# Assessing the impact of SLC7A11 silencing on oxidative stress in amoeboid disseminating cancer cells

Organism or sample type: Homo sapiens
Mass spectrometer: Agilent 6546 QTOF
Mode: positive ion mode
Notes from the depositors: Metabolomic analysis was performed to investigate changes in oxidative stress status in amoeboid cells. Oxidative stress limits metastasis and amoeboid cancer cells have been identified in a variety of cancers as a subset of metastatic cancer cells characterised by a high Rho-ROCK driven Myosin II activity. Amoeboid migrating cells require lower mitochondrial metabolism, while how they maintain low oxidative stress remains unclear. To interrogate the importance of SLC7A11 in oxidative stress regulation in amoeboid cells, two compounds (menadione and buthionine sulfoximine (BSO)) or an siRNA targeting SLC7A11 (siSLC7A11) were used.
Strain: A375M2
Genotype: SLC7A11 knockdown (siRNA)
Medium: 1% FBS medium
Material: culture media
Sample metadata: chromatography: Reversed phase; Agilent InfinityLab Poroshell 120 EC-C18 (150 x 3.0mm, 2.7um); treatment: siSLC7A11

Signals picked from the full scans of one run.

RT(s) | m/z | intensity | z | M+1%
264 | 159.075 | 6.5e3 | - | -
265 | 352.097 | 3.8e4 | 1 | 30
265 | 541.079 | 2.6e4 | 1 | 23
265 | 100.038 | 2.2e4 | - | -
265 | 127.085 | 2.1e4 | - | -
265 | 156.092 | 1.8e4 | - | -
265 | 547.096 | 1.5e4 | 1 | 21
265 | 401.006 | 1.5e4 | - | -
265 | 481.138 | 1.2e4 | 1 | 38
265 | 692.103 | 1.0e4 | 1 | 47
265 | 538.189 | 9.9e3 | 1 | 31
265 | 843.126 | 6.5e3 | - | -
266 | 396.072 | 1.8e4 | 1 | 27
266 | 374.078 | 1.7e4 | 1 | 32
266 | 127.050 | 1.5e4 | - | -
266 | 606.098 | 1.2e4 | 1 | 31
266 | 763.139 | 1.1e4 | - | -
266 | 198.023 | 9.7e3 | - | -
266 | 343.958 | 9.6e3 | - | -
266 | 152.018 | 8.1e3 | - | -
266 | 590.121 | 7.8e3 | 1 | 33
266 | 757.121 | 6.7e3 | 1 | 54
266 | 303.553 | 6.3e3 | 2 | 47
267 | 461.092 | 4.2e4 | 1 | 24
267 | 423.133 | 2.8e4 | 1 | 27
267 | 612.116 | 2.1e4 | 1 | 29
267 | 214.001 | 1.9e4 | - | -
267 | 618.132 | 1.3e4 | 1 | 25
267 | 258.026 | 9.7e3 | 1 | 28
267 | 445.115 | 9.0e3 | 1 | 41
267 | 422.988 | 8.1e3 | - | -
267 | 590.128 | 7.9e3 | 1 | 32
267 | 417.242 | 7.7e3 | 1 | 28
267 | 261.022 | 6.6e3 | - | -
267 | 661.161 | 6.2e3 | - | -
267 | 596.138 | 6.0e3 | 1 | 50
268 | 414.995 | 2.4e4 | 1 | 14
268 | 227.032 | 1.9e4 | 1 | 13
268 | 467.109 | 1.8e4 | 1 | 19
268 | 677.135 | 1.7e4 | 1 | 26
268 | 436.976 | 1.1e4 | 1 | 22
268 | 166.016 | 9.9e3 | - | -
268 | 683.153 | 7.6e3 | - | -
268 | 834.174 | 7.4e3 | 1 | 40
269 | 452.942 | 7.5e3 | - | -
270 | 458.958 | 7.2e3 | - | -
271 | 351.045 | 8.6e3 | - | -
272 | 171.111 | 1.1e4 | - | -
272 | 621.302 | 7.0e3 | 1 | 29
274 | 338.119 | 8.6e3 | 1 | 20
275 | 122.069 | 2.0e4 | - | -
276 | 104.106 | 1.4e4 | - | -
276 | 135.002 | 1.4e4 | - | -
276 | 144.047 | 7.4e3 | - | -
277 | 316.122 | 7.4e3 | - | -
278 | 226.043 | 2.5e4 | - | -
279 | 267.143 | 1.2e4 | - | -
279 | 600.279 | 7.2e3 | - | -
283 | 203.051 | 3.2e4 | - | -
283 | 394.979 | 6.5e3 | - | -
284 | 312.103 | 1.9e4 | 1 | 22
284 | 246.933 | 7.0e3 | - | -
286 | 200.928 | 5.9e3 | - | -
288 | 214.926 | 8.2e3 | - | -
288 | 126.935 | 7.5e3 | - | -
288 | 207.043 | 6.4e3 | - | -
292 | 118.086 | 8.2e3 | - | -
292 | 326.927 | 6.3e3 | - | -
293 | 482.953 | 1.3e4 | - | -
295 | 304.948 | 1.1e4 | - | -
295 | 288.970 | 6.3e3 | - | -
296 | 302.120 | 6.8e3 | - | -
296 | 254.112 | 6.1e3 | - | -
297 | 116.070 | 1.8e4 | - | -
297 | 262.127 | 1.6e4 | - | -
297 | 112.038 | 1.3e4 | - | -
297 | 240.132 | 1.3e4 | - | -
297 | 100.075 | 1.1e4 | - | -
297 | 280.125 | 1.1e4 | - | -
297 | 116.033 | 9.3e3 | - | -
297 | 326.929 | 8.4e3 | - | -
297 | 697.067 | 7.6e3 | 1 | 42
297 | 675.094 | 6.2e3 | - | -
298 | 281.122 | 4.3e4 | 1 | 16
298 | 286.174 | 3.9e4 | 1 | 16
298 | 167.080 | 3.2e4 | 1 | 12
298 | 260.195 | 2.4e4 | 1 | 19
298 | 499.131 | 2.3e4 | 1 | 20
298 | 313.148 | 1.7e4 | 1 | 24
298 | 115.086 | 1.6e4 | - | -
298 | 483.155 | 1.2e4 | 1 | 32
298 | 241.153 | 1.2e4 | - | -
298 | 439.110 | 1.1e4 | - | -
298 | 203.101 | 1.1e4 | - | -
298 | 329.063 | 1.1e4 | - | -
298 | 113.007 | 8.9e3 | - | -
298 | 374.141 | 8.7e3 | - | -
298 | 173.011 | 8.5e3 | - | -
298 | 680.204 | 8.3e3 | 1 | 38
298 | 269.054 | 7.7e3 | - | -
298 | 213.121 | 7.5e3 | - | -
298 | 308.156 | 7.3e3 | - | -
298 | 111.054 | 6.4e3 | - | -
298 | 527.130 | 6.2e3 | - | -
298 | 439.952 | 6.1e3 | - | -
299 | 117.056 | 3.9e4 | - | -
299 | 128.985 | 3.6e4 | - | -
299 | 466.987 | 3.5e4 | 1 | 15
299 | 235.117 | 2.3e4 | - | -
299 | 135.067 | 1.6e4 | - | -
299 | 218.938 | 1.4e4 | - | -
299 | 122.059 | 1.4e4 | - | -
299 | 352.159 | 1.3e4 | - | -
299 | 521.113 | 1.3e4 | - | -
299 | 488.969 | 1.2e4 | - | -
299 | 620.968 | 1.1e4 | 1 | 18
299 | 473.002 | 1.1e4 | - | -
299 | 404.128 | 9.5e3 | - | -
299 | 186.103 | 9.3e3 | - | -
299 | 114.054 | 9.2e3 | - | -
299 | 332.039 | 8.6e3 | - | -
299 | 374.909 | 7.9e3 | - | -
299 | 431.018 | 7.8e3 | - | -
299 | 494.986 | 7.6e3 | - | -
299 | 240.998 | 7.5e3 | - | -
299 | 103.060 | 7.3e3 | - | -
299 | 713.040 | 7.3e3 | - | -
299 | 469.121 | 7.0e3 | - | -
299 | 139.023 | 7.0e3 | - | -
299 | 451.021 | 6.9e3 | - | -
299 | 227.101 | 6.8e3 | - | -
299 | 719.054 | 6.7e3 | - | -
299 | 269.043 | 6.5e3 | - | -
300 | 213.085 | 4.0e4 | 1 | 15
300 | 310.057 | 1.9e4 | 1 | 19
300 | 420.105 | 1.9e4 | 1 | 25
300 | 429.028 | 1.8e4 | 1 | 31
300 | 137.086 | 1.7e4 | - | -
300 | 101.038 | 1.1e4 | - | -
300 | 472.097 | 1.0e4 | - | -
300 | 664.929 | 9.8e3 | - | -
300 | 132.064 | 9.6e3 | - | -
300 | 385.132 | 9.1e3 | - | -
300 | 451.011 | 9.1e3 | 1 | 30
300 | 460.978 | 7.0e3 | - | -
300 | 344.056 | 6.8e3 | - | -
300 | 106.064 | 6.7e3 | - | -
300 | 577.061 | 6.6e3 | - | -
300 | 686.913 | 6.0e3 | - | -
301 | 108.080 | 2.6e4 | 1 | 16
301 | 450.115 | 2.3e4 | 1 | 24
301 | 100.990 | 2.2e4 | - | -
301 | 401.099 | 2.0e4 | 1 | 30
301 | 219.016 | 1.6e4 | - | -
301 | 363.153 | 1.1e4 | - | -
301 | 380.012 | 1.0e4 | - | -
301 | 418.877 | 1.0e4 | - | -
301 | 631.188 | 9.8e3 | 1 | 40
301 | 642.947 | 9.0e3 | - | -
301 | 582.172 | 8.6e3 | - | -
301 | 174.990 | 6.4e3 | - | -
301 | 664.024 | 6.0e3 | - | -
301 | 206.011 | 6.0e3 | - | -
301 | 599.041 | 6.0e3 | - | -
302 | 220.027 | 2.1e4 | - | -
302 | 139.085 | 1.1e4 | - | -
302 | 290.121 | 9.4e3 | - | -
302 | 434.139 | 8.1e3 | - | -
302 | 168.064 | 7.7e3 | - | -
302 | 171.075 | 6.8e3 | - | -
303 | 204.121 | 3.7e4 | 1 | 15
303 | 106.047 | 8.1e3 | - | -
304 | 316.122 | 1.3e4 | - | -
304 | 258.107 | 1.1e4 | - | -
304 | 227.137 | 1.0e4 | - | -
304 | 540.193 | 8.2e3 | 1 | 43
304 | 266.032 | 6.0e3 | - | -
305 | 147.112 | 1.4e4 | - | -
305 | 470.092 | 9.4e3 | 1 | 31
305 | 153.065 | 9.2e3 | - | -
305 | 199.106 | 9.1e3 | - | -
305 | 105.051 | 8.5e3 | - | -
305 | 102.090 | 7.9e3 | - | -
305 | 110.095 | 7.9e3 | - | -
305 | 716.156 | 6.8e3 | - | -
305 | 491.178 | 6.2e3 | - | -
306 | 254.148 | 2.4e4 | - | -
306 | 199.070 | 1.3e4 | - | -
306 | 662.031 | 1.2e4 | - | -
306 | 112.075 | 1.1e4 | - | -
306 | 104.057 | 8.9e3 | - | -
306 | 118.072 | 8.4e3 | - | -
306 | 167.116 | 6.5e3 | - | -
307 | 112.050 | 2.6e4 | - | -
307 | 486.068 | 2.4e4 | 1 | 30
307 | 118.040 | 7.9e3 | - | -
307 | 470.102 | 6.9e3 | - | -
308 | 231.106 | 7.7e3 | - | -
309 | 395.989 | 4.2e4 | 1 | 15
309 | 508.049 | 7.3e3 | - | -
311 | 363.966 | 6.0e3 | - | -
312 | 133.031 | 4.2e4 | 1 | 10
312 | 104.052 | 2.9e4 | - | -
312 | 102.054 | 2.0e4 | - | -
313 | 433.936 | 1.1e4 | 1 | 15
315 | 417.970 | 1.5e4 | - | -
315 | 220.035 | 9.4e3 | - | -
317 | 330.200 | 3.0e4 | 1 | 21
317 | 332.191 | 1.7e4 | - | -
317 | 571.952 | 7.8e3 | - | -
317 | 439.953 | 6.0e3 | - | -
319 | 280.088 | 2.8e4 | - | -
321 | 298.868 | 9.1e3 | - | -
321 | 195.075 | 7.7e3 | - | -
322 | 123.061 | 3.9e4 | 1 | 10
323 | 229.153 | 1.3e4 | - | -
324 | 342.894 | 1.1e4 | - | -
324 | 117.930 | 9.3e3 | - | -
325 | 246.933 | 7.6e3 | - | -
325 | 414.838 | 6.2e3 | - | -
326 | 428.826 | 2.4e4 | - | -
326 | 126.935 | 9.5e3 | - | -
327 | 180.929 | 1.5e4 | - | -
327 | 374.902 | 1.3e4 | - | -
327 | 588.822 | 9.7e3 | - | -
327 | 604.789 | 7.8e3 | - | -
328 | 116.940 | 2.3e4 | - | -
328 | 129.101 | 8.2e3 | - | -
328 | 429.010 | 7.6e3 | - | -
329 | 218.888 | 9.6e3 | - | -
330 | 230.889 | 8.4e3 | - | -
332 | 196.916 | 1.1e4 | - | -
332 | 252.864 | 7.8e3 | - | -
333 | 236.898 | 3.4e4 | - | -
333 | 102.925 | 2.2e4 | - | -
333 | 127.086 | 1.4e4 | - | -
333 | 140.949 | 9.4e3 | - | -
333 | 116.070 | 6.0e3 | - | -
334 | 922.003 | 1.0e4 | 1 | 25
334 | 203.051 | 9.3e3 | - | -
335 | 237.083 | 4.0e4 | 1 | 14
335 | 176.970 | 3.7e4 | - | -
335 | 215.101 | 2.5e4 | 1 | 17
335 | 330.927 | 7.8e3 | - | -
335 | 258.880 | 7.0e3 | - | -
336 | 566.842 | 1.2e4 | - | -
336 | 259.065 | 6.7e3 | - | -
337 | 450.808 | 8.9e3 | - | -
338 | 376.891 | 8.5e3 | - | -
341 | 198.939 | 1.9e4 | - | -
345 | 264.897 | 6.9e3 | - | -
348 | 434.843 | 1.8e4 | - | -
348 | 389.974 | 7.4e3 | - | -
349 | 372.869 | 8.1e3 | - | -
350 | 412.860 | 3.1e4 | 1 | 6
350 | 220.944 | 6.1e3 | - | -
351 | 176.065 | 1.5e4 | - | -
351 | 610.804 | 9.6e3 | - | -
351 | 383.958 | 8.4e3 | - | -
351 | 239.041 | 6.1e3 | - | -
352 | 154.083 | 2.5e4 | - | -
353 | 242.915 | 2.4e4 | - | -
353 | 367.992 | 2.1e4 | 1 | 13
353 | 456.825 | 1.1e4 | - | -
353 | 440.859 | 9.8e3 | - | -
353 | 223.077 | 6.1e3 | - | -
354 | 245.049 | 1.1e4 | - | -
354 | 632.786 | 8.8e3 | - | -
355 | 202.923 | 1.6e4 | - | -
355 | 352.015 | 8.0e3 | - | -
355 | 370.126 | 6.6e3 | - | -
355 | 394.850 | 6.0e3 | - | -
357 | 374.914 | 9.5e3 | - | -
358 | 414.995 | 2.1e4 | - | -
358 | 239.032 | 9.6e3 | - | -
359 | 113.070 | 3.8e4 | 1 | 8
359 | 124.990 | 6.7e3 | - | -
360 | 102.054 | 1.0e4 | - | -
360 | 436.976 | 9.6e3 | - | -
361 | 428.924 | 3.0e4 | 1 | 6
361 | 236.996 | 2.9e4 | 1 | 12
361 | 423.005 | 1.6e4 | 1 | 20
361 | 434.940 | 1.3e4 | - | -
361 | 431.058 | 1.2e4 | 1 | 26
361 | 412.954 | 9.7e3 | - | -
361 | 620.948 | 9.6e3 | - | -
361 | 626.868 | 8.5e3 | - | -
361 | 407.037 | 7.7e3 | - | -
361 | 598.967 | 6.7e3 | - | -
362 | 444.987 | 1.1e4 | - | -
362 | 230.980 | 9.3e3 | - | -
362 | 582.905 | 7.5e3 | - | -
362 | 390.965 | 7.4e3 | - | -
362 | 456.922 | 6.4e3 | - | -
362 | 451.004 | 6.4e3 | - | -
363 | 406.942 | 4.6e4 | 1 | 11
363 | 396.894 | 1.7e4 | - | -
363 | 115.074 | 1.0e4 | - | -
363 | 450.906 | 8.8e3 | - | -
363 | 444.890 | 8.7e3 | - | -
363 | 642.930 | 8.5e3 | - | -
364 | 604.886 | 1.0e4 | - | -
364 | 111.007 | 8.7e3 | - | -
365 | 362.073 | 1.4e4 | 1 | 25
366 | 418.877 | 1.3e4 | - | -
366 | 524.075 | 6.2e3 | - | -
367 | 502.094 | 8.2e3 | - | -
367 | 170.048 | 8.1e3 | - | -
368 | 499.085 | 9.7e3 | - | -
369 | 216.053 | 1.3e4 | - | -
369 | 330.033 | 1.1e4 | 1 | 24
369 | 432.235 | 7.8e3 | 1 | 22
370 | 328.098 | 1.6e4 | 1 | 24
370 | 477.104 | 8.2e3 | - | -
370 | 285.164 | 6.7e3 | 1 | 29
371 | 154.083 | 2.0e4 | - | -
371 | 301.141 | 1.4e4 | 1 | 23
372 | 543.954 | 6.6e3 | - | -
373 | 288.073 | 6.8e3 | - | -
375 | 374.902 | 6.1e3 | - | -
376 | 441.162 | 1.4e4 | 1 | 26
376 | 374.913 | 7.2e3 | - | -
377 | 220.068 | 1.2e4 | 1 | 22
377 | 727.939 | 8.3e3 | - | -
377 | 721.922 | 6.3e3 | - | -
378 | 332.942 | 9.6e3 | - | -
378 | 214.926 | 6.4e3 | - | -
379 | 428.094 | 7.7e3 | - | -
379 | 315.183 | 7.7e3 | - | -
379 | 430.184 | 6.0e3 | - | -
381 | 170.099 | 1.9e4 | - | -
381 | 237.083 | 1.3e4 | - | -
381 | 529.995 | 1.1e4 | 1 | 21
381 | 514.028 | 9.8e3 | - | -
381 | 156.980 | 9.1e3 | - | -
381 | 509.015 | 7.1e3 | - | -
381 | 689.990 | 6.5e3 | - | -
381 | 143.117 | 5.9e3 | - | -
382 | 129.101 | 2.8e4 | - | -
382 | 174.012 | 1.3e4 | - | -
382 | 286.021 | 1.3e4 | - | -
382 | 705.957 | 1.0e4 | - | -
382 | 124.036 | 9.7e3 | - | -
382 | 475.052 | 8.7e3 | - | -
382 | 299.089 | 8.6e3 | - | -
382 | 327.065 | 6.0e3 | - | -
383 | 180.075 | 4.2e4 | 1 | 14
383 | 314.180 | 3.7e4 | - | -
383 | 152.031 | 2.1e4 | - | -
383 | 317.089 | 1.3e4 | 1 | 21
383 | 381.905 | 9.2e3 | - | -
383 | 428.131 | 8.5e3 | - | -
383 | 304.184 | 7.1e3 | - | -
383 | 415.063 | 6.3e3 | - | -
384 | 343.958 | 4.4e4 | 1 | 13
384 | 140.001 | 2.3e4 | - | -
384 | 286.174 | 2.2e4 | 1 | 21
384 | 121.990 | 1.9e4 | - | -
384 | 297.037 | 1.9e4 | 1 | 20
384 | 473.000 | 1.8e4 | - | -
384 | 426.079 | 1.4e4 | 1 | 19
384 | 423.133 | 1.4e4 | 1 | 40
384 | 122.070 | 1.3e4 | - | -
384 | 365.940 | 1.1e4 | - | -
384 | 327.981 | 1.1e4 | - | -
384 | 214.001 | 9.2e3 | - | -
384 | 494.982 | 8.3e3 | - | -
384 | 519.921 | 6.8e3 | - | -
384 | 410.102 | 6.5e3 | - | -
385 | 508.013 | 3.7e4 | - | -
385 | 439.110 | 3.6e4 | 1 | 23
385 | 167.996 | 2.2e4 | - | -
385 | 461.092 | 1.0e4 | - | -
385 | 151.047 | 7.6e3 | - | -
385 | 343.043 | 7.3e3 | - | -
386 | 266.079 | 1.2e4 | - | -
386 | 668.009 | 9.1e3 | - | -
387 | 276.093 | 2.6e4 | - | -
387 | 249.053 | 1.9e4 | - | -
387 | 801.107 | 8.2e3 | 1 | 42
387 | 297.111 | 7.0e3 | - | -
388 | 169.104 | 1.4e4 | - | -
388 | 609.182 | 9.6e3 | 1 | 30
388 | 977.070 | 8.2e3 | - | -
388 | 252.142 | 8.1e3 | - | -
388 | 993.033 | 6.2e3 | - | -
390 | 277.077 | 4.4e4 | - | -
390 | 961.104 | 6.2e3 | 1 | 43
391 | 763.160 | 1.4e4 | - | -
391 | 683.975 | 1.4e4 | 1 | 15
391 | 470.069 | 9.3e3 | - | -
393 | 971.055 | 7.8e3 | - | -
394 | 779.126 | 1.9e4 | - | -
394 | 523.979 | 1.4e4 | 1 | 22
395 | 587.199 | 3.5e4 | 1 | 32
395 | 492.046 | 2.1e4 | 1 | 21
395 | 795.093 | 1.5e4 | - | -
395 | 472.045 | 1.2e4 | - | -
395 | 699.941 | 9.6e3 | - | -
395 | 502.004 | 7.4e3 | - | -
